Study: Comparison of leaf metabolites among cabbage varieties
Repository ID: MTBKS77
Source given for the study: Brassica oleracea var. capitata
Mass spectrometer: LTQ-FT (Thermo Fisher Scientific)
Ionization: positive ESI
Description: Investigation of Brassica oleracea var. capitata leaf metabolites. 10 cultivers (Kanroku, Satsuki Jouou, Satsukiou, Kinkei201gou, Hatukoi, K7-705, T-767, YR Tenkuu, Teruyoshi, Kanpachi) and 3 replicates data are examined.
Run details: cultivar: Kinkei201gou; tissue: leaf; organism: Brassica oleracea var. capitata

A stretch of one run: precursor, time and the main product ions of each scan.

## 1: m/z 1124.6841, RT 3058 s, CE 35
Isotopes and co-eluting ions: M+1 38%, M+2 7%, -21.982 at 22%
863.4589(2);864.5901(2);994.5409(6);995.6038(7);1037.6917(3);1038.7310(3);1065.6854(100);1066.6547(99);1095.6053(5);1096.6201(4);1105.6462(21);1106.6577(25)

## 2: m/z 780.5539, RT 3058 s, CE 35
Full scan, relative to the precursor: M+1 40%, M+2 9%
249.2289(8);283.0833(18);293.6972(9);334.0641(10);372.9772(27);374.9814(10);443.4166(13);445.3469(7);483.6818(8);500.3734(32);502.2429(68);518.2449(28);519.8308(19);520.5851(24);553.5045(33);568.5872(8);572.2222(7);588.7157(11);595.3524(11);619.3577(12);667.6304(15);668.4252(100);685.6082(25);697.5248(9);721.3591(22);736.7087(7);745.1223(12);762.6652(31)

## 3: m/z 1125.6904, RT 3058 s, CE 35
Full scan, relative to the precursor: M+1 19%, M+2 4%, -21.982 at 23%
864.5381(2);995.6376(7);996.6152(5);1038.7133(3);1039.7028(3);1066.6260(100);1067.6365(77);1096.5815(3);1097.6680(3);1106.6318(25);1107.6396(20)

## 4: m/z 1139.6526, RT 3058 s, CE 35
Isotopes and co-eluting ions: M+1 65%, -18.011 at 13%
1010.5543(4);1053.5842(3);1081.5656(100);1111.5908(2);1121.5659(41)

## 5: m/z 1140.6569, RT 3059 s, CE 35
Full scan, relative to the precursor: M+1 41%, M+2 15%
1010.6387(4);1011.6649(4);1053.7614(3);1054.6865(3);1081.5909(86);1082.6013(100);1112.5743(4);1121.6722(29);1122.5725(44)

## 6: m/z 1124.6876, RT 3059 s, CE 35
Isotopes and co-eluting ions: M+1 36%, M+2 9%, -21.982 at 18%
863.5044(2);994.5564(7);995.6021(6);1037.7175(3);1038.6819(4);1065.6028(85);1066.6146(100);1067.5262(2);1095.7064(3);1096.6726(4);1105.6719(18);1106.6622(25)

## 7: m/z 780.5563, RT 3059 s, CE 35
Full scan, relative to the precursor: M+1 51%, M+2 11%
397.2199(17);431.2949(32);446.0254(9);500.4018(28);502.3005(100);502.9464(9);506.7704(17);518.3214(16);520.2189(39);521.7253(11);582.3482(21);585.6232(9);597.5965(13);601.3425(19);604.6806(10);650.4244(14);666.6889(15);667.6641(21);668.5518(42);697.3376(36);699.6205(10);708.5987(13);721.5516(36);734.4554(20);743.9051(7);744.7572(11);762.4048(55);763.1192(7)

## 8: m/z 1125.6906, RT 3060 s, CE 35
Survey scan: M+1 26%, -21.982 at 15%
995.6565(7);996.6553(4);1038.6735(3);1039.7479(2);1065.9734(13);1066.6892(100);1067.6278(72);1096.6591(3);1097.6416(3);1106.6165(26);1107.6442(19)

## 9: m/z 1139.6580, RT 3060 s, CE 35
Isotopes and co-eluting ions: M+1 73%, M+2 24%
1010.6287(3);1053.6687(3);1081.5730(100);1111.6267(3);1121.6077(36)

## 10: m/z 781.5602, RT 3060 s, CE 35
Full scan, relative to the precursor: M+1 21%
309.9882(11);349.3479(8);442.4167(8);447.4428(14);457.8497(7);481.3405(17);498.9780(7);500.3931(12);502.4161(88);503.3468(12);518.2630(54);519.3039(11);520.4353(51);521.5406(27);553.4796(9);573.5167(12);582.6520(23);597.5352(23);668.4590(25);669.4417(100);670.7262(7);686.5837(14);697.4748(9);722.5413(51);723.8207(8);737.8647(7);763.0538(59);764.1686(7)

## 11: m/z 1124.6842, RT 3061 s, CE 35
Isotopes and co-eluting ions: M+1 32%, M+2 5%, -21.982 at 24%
863.5964(3);994.6423(8);995.6274(6);1037.6431(3);1038.7163(4);1065.6702(100);1066.6366(96);1095.6545(5);1096.7314(4);1105.6865(25);1106.6514(21)

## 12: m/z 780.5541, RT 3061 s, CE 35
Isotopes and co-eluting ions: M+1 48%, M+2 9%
298.9204(17);342.9270(13);374.7779(13);402.2980(20);414.4139(27);422.3475(19);425.3497(17);429.3449(33);493.1303(13);500.2462(50);502.2033(57);507.1968(36);518.2740(15);520.2539(43);567.2527(14);569.2969(13);623.3262(21);623.9471(14);639.6732(20);653.3772(21);655.4391(13);663.2931(13);667.5966(41);668.6313(100);744.6695(18);747.5591(24);762.2863(75);763.4035(13)
